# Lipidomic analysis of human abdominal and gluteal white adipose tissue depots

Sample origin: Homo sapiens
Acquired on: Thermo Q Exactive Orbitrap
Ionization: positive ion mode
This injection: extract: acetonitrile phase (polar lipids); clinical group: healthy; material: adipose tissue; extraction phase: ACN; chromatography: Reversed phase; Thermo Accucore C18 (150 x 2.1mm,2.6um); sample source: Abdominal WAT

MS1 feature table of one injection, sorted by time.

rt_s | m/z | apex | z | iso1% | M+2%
443 | 505.8923 | 5.3e4 | - | - | -
446 | 583.3785 | 2.8e5 | - | - | -
446 | 560.8734 | 6.5e4 | - | - | -
446 | 836.7347 | 5.8e4 | - | - | -
446 | 709.8266 | 5.3e4 | - | - | -
449 | 426.3223 | 1.7e5 | - | - | -
449 | 775.5697 | 1.3e5 | - | - | -
449 | 851.6370 | 1.0e5 | - | - | -
449 | 315.2729 | 4.6e4 | - | - | -
451 | 359.3527 | 9.4e4 | - | - | -
451 | 376.3792 | 8.8e4 | - | - | -
451 | 378.9013 | 5.5e4 | - | - | -
451 | 859.6077 | 4.9e4 | - | - | -
454 | 281.2117 | 5.9e4 | - | - | -
457 | 448.3920 | 4.2e5 | - | - | -
457 | 494.8305 | 8.8e4 | - | - | -
459 | 449.3585 | 2.7e5 | - | - | -
459 | 427.3792 | 1.8e5 | - | - | -
459 | 431.3529 | 1.5e5 | - | - | -
459 | 472.4376 | 1.5e5 | - | - | -
459 | 444.4059 | 1.1e5 | - | - | -
459 | 556.3653 | 9.9e4 | - | - | -
459 | 561.3203 | 6.9e4 | - | - | -
459 | 511.8204 | 4.9e4 | - | - | -
459 | 252.2175 | 4.9e4 | - | - | -
459 | 287.2222 | 4.8e4 | - | - | -
462 | 661.5293 | 2.2e5 | - | - | -
462 | 587.3360 | 5.0e4 | - | - | -
462 | 746.5642 | 4.7e4 | - | - | -
465 | 425.3637 | 2.3e5 | 1 | 31 | -
465 | 802.5966 | 1.5e5 | - | - | -
465 | 289.2743 | 5.3e4 | - | - | -
465 | 263.1647 | 5.1e4 | - | - | -
467 | 414.4315 | 2.3e5 | 1 | 28 | -
467 | 800.5817 | 2.1e5 | 1 | 49 | -
467 | 307.1908 | 1.2e5 | - | - | -
467 | 470.4214 | 1.1e5 | - | - | -
467 | 317.1155 | 7.2e4 | - | - | -
467 | 640.8360 | 5.8e4 | - | - | -
467 | 396.9077 | 4.7e4 | - | - | -
470 | 483.3456 | 5.4e5 | 1 | 34 | -
470 | 461.3637 | 3.9e5 | - | - | -
470 | 506.4219 | 2.3e5 | 1 | 32 | -
470 | 535.4008 | 2.0e5 | - | - | -
470 | 499.3209 | 1.0e5 | - | - | -
470 | 521.8507 | 5.4e4 | - | - | -
470 | 452.2346 | 5.2e4 | - | - | -
470 | 598.5068 | 5.1e4 | - | - | -
470 | 261.0929 | 4.8e4 | - | - | -
470 | 356.3895 | 4.5e4 | - | - | -
470 | 337.2743 | 4.5e4 | - | - | -
473 | 804.5550 | 2.2e5 | - | - | -
473 | 352.3580 | 9.6e4 | - | - | -
473 | 715.4736 | 5.8e4 | - | - | -
473 | 408.9201 | 5.5e4 | - | - | -
473 | 299.1859 | 5.2e4 | - | - | -
473 | 295.2126 | 5.1e4 | - | - | -
473 | 349.0608 | 5.0e4 | - | - | -
473 | 475.3107 | 4.5e4 | - | - | -
475 | 579.4274 | 4.8e4 | - | - | -
478 | 687.5447 | 7.8e4 | - | - | -
478 | 424.2034 | 5.6e4 | - | - | -
481 | 267.2324 | 5.0e4 | - | - | -
481 | 507.1390 | 5.0e4 | - | - | -
483 | 808.5139 | 2.5e5 | - | - | -
483 | 490.4014 | 8.6e4 | - | - | -
483 | 417.3466 | 6.3e4 | - | - | -
483 | 315.2729 | 4.8e4 | - | - | -
486 | 854.5706 | 2.1e5 | - | - | -
486 | 351.0999 | 1.4e5 | - | - | -
486 | 584.3806 | 6.3e4 | - | - | -
486 | 479.2628 | 6.2e4 | - | - | -
486 | 862.7520 | 5.4e4 | - | - | -
489 | 625.5206 | 4.3e5 | - | - | -
489 | 885.5503 | 3.8e5 | 1 | 50 | -
489 | 545.3827 | 1.3e5 | - | - | -
489 | 778.5390 | 1.2e5 | - | - | -
489 | 805.5585 | 1.1e5 | - | - | -
489 | 497.4246 | 5.0e4 | - | - | -
489 | 879.8208 | 4.7e4 | - | - | -
491 | 907.5323 | 5.4e5 | 1 | 52 | -
491 | 850.2526 | 4.8e5 | - | - | -
491 | 881.5165 | 4.7e5 | - | - | -
491 | 851.2534 | 4.2e5 | 1 | 80 | -
491 | 599.5050 | 4.0e5 | - | - | -
491 | 929.5141 | 2.9e5 | 1 | 48 | -
491 | 530.4426 | 2.8e5 | 1 | 33 | -
491 | 686.1833 | 1.1e5 | - | - | -
491 | 372.1366 | 1.1e5 | - | - | -
491 | 328.2571 | 9.2e4 | - | - | -
491 | 558.4735 | 6.5e4 | - | - | -
491 | 725.5217 | 5.3e4 | - | - | -
491 | 272.2225 | 5.1e4 | - | - | -
491 | 532.3858 | 4.7e4 | - | - | -
494 | 562.5681 | 1.6e5 | - | - | -
494 | 696.5788 | 6.6e4 | - | - | -
497 | 776.5808 | 9.2e4 | - | - | -
497 | 402.3584 | 6.5e4 | - | - | -
497 | 395.2895 | 5.2e4 | - | - | -
499 | 467.3176 | 2.7e5 | - | - | -
499 | 462.3625 | 2.1e5 | - | - | -
499 | 734.4979 | 1.2e5 | - | - | -
499 | 371.1018 | 1.1e5 | - | - | -
502 | 784.5138 | 2.1e5 | - | - | -
502 | 638.5732 | 8.9e4 | - | - | -
502 | 852.5592 | 8.9e4 | - | - | -
502 | 811.5312 | 6.4e4 | - | - | -
502 | 476.3086 | 5.6e4 | - | - | -
505 | 697.5268 | 6.0e5 | 1 | 39 | -
505 | 475.3808 | 8.8e4 | - | - | -
505 | 374.0637 | 6.9e4 | - | - | -
505 | 439.8169 | 6.1e4 | - | - | -
505 | 560.8733 | 5.8e4 | - | - | -
505 | 369.2641 | 4.9e4 | - | - | -
507 | 624.8486 | 1.2e5 | - | - | -
510 | 741.4826 | 4.6e5 | - | - | -
510 | 576.4668 | 3.8e5 | 1 | 35 | -
510 | 569.3648 | 2.2e5 | - | - | -
510 | 546.4893 | 2.1e5 | 1 | 46 | -
510 | 742.5387 | 9.7e4 | - | - | -
510 | 272.9449 | 9.5e4 | - | - | -
510 | 497.3616 | 9.4e4 | - | - | -
510 | 296.2308 | 7.2e4 | - | - | -
510 | 267.2324 | 5.2e4 | - | - | -
513 | 564.4304 | 2.4e5 | - | - | -
513 | 782.4967 | 2.4e5 | 1 | 54 | -
513 | 791.5296 | 1.2e5 | - | - | -
513 | 585.3596 | 7.4e4 | - | - | -
513 | 427.8473 | 5.3e4 | - | - | -
513 | 644.4931 | 5.3e4 | - | - | -
515 | 569.3860 | 3.5e5 | 1 | 40 | -
515 | 978.8349 | 2.3e5 | - | - | -
515 | 971.7323 | 1.9e5 | - | - | -
515 | 629.5558 | 1.2e5 | - | - | -
515 | 409.2723 | 5.4e4 | - | - | -
515 | 517.9034 | 5.0e4 | - | - | -
518 | 474.3435 | 6.3e4 | - | - | -
520 | 752.5215 | 1.9e5 | 1 | 39 | -
520 | 874.5571 | 8.3e4 | - | - | -
520 | 490.8703 | 6.6e4 | - | - | -
523 | 828.5528 | 1.4e5 | - | - | -
523 | 341.2329 | 7.9e4 | - | - | -
523 | 802.5960 | 7.4e4 | - | - | -
523 | 738.6254 | 5.8e4 | - | - | -
526 | 494.5669 | 2.1e5 | 1 | 46 | -
526 | 808.5156 | 1.1e5 | - | - | -
526 | 479.2627 | 6.3e4 | - | - | -
526 | 860.5959 | 6.0e4 | - | - | -
526 | 521.8502 | 5.8e4 | - | - | -
528 | 1194.8204 | 4.0e5 | 1 | 90 | -
528 | 755.5591 | 2.9e5 | - | - | -
528 | 810.5292 | 2.0e5 | - | - | -
528 | 727.5764 | 9.3e4 | - | - | -
528 | 530.4414 | 7.8e4 | - | - | -
528 | 385.2747 | 5.3e4 | - | - | -
531 | 786.5286 | 6.5e5 | 1 | 48 | 11
531 | 698.5007 | 1.2e5 | - | - | -
531 | 683.6027 | 6.1e4 | - | - | -
534 | 742.5633 | 4.1e5 | 1 | 40 | -
534 | 409.3110 | 4.1e5 | - | - | -
534 | 486.3796 | 6.5e4 | - | - | -
534 | 481.2850 | 6.4e4 | - | - | -
534 | 641.3971 | 6.1e4 | - | - | -
534 | 628.4974 | 5.9e4 | - | - | -
534 | 341.2691 | 5.6e4 | - | - | -
534 | 285.3350 | 5.4e4 | - | - | -
534 | 261.2218 | 5.3e4 | - | - | -
534 | 325.2012 | 5.3e4 | - | - | -
536 | 481.4740 | 1.1e5 | - | - | -
536 | 342.2642 | 5.9e4 | - | - | -
536 | 560.8732 | 5.3e4 | - | - | -
536 | 306.2431 | 5.1e4 | - | - | -
536 | 704.0104 | 4.9e4 | - | - | -
539 | 677.5605 | 3.8e5 | 1 | 43 | -
539 | 802.5371 | 2.6e5 | 1 | 57 | -
539 | 311.9296 | 1.0e5 | - | - | -
539 | 336.1292 | 9.4e4 | - | - | -
539 | 702.8649 | 8.2e4 | - | - | -
539 | 369.2639 | 5.3e4 | - | - | -
542 | 514.8772 | 5.5e4 | - | - | -
544 | 692.5240 | 3.1e5 | 1 | 44 | -
544 | 257.1374 | 6.8e4 | - | - | -
544 | 409.2722 | 6.2e4 | - | - | -
544 | 349.0607 | 5.9e4 | - | - | -
544 | 293.1741 | 5.4e4 | - | - | -
544 | 598.5063 | 5.3e4 | - | - | -
544 | 879.8213 | 5.3e4 | - | - | -
544 | 659.2884 | 5.1e4 | - | - | -
547 | 711.5423 | 4.3e5 | 1 | 48 | -
547 | 688.5262 | 6.3e4 | - | - | -
547 | 408.9199 | 5.8e4 | - | - | -
547 | 272.2225 | 5.5e4 | - | - | -
547 | 285.2986 | 4.9e4 | - | - | -
547 | 340.9322 | 4.6e4 | - | - | -
550 | 302.1449 | 1.1e5 | - | - | -
550 | 795.5740 | 8.6e4 | - | - | -
550 | 337.2741 | 8.5e4 | - | - | -
550 | 692.8362 | 7.4e4 | - | - | -
550 | 558.4027 | 7.0e4 | - | - | -
550 | 385.1545 | 6.1e4 | - | - | -
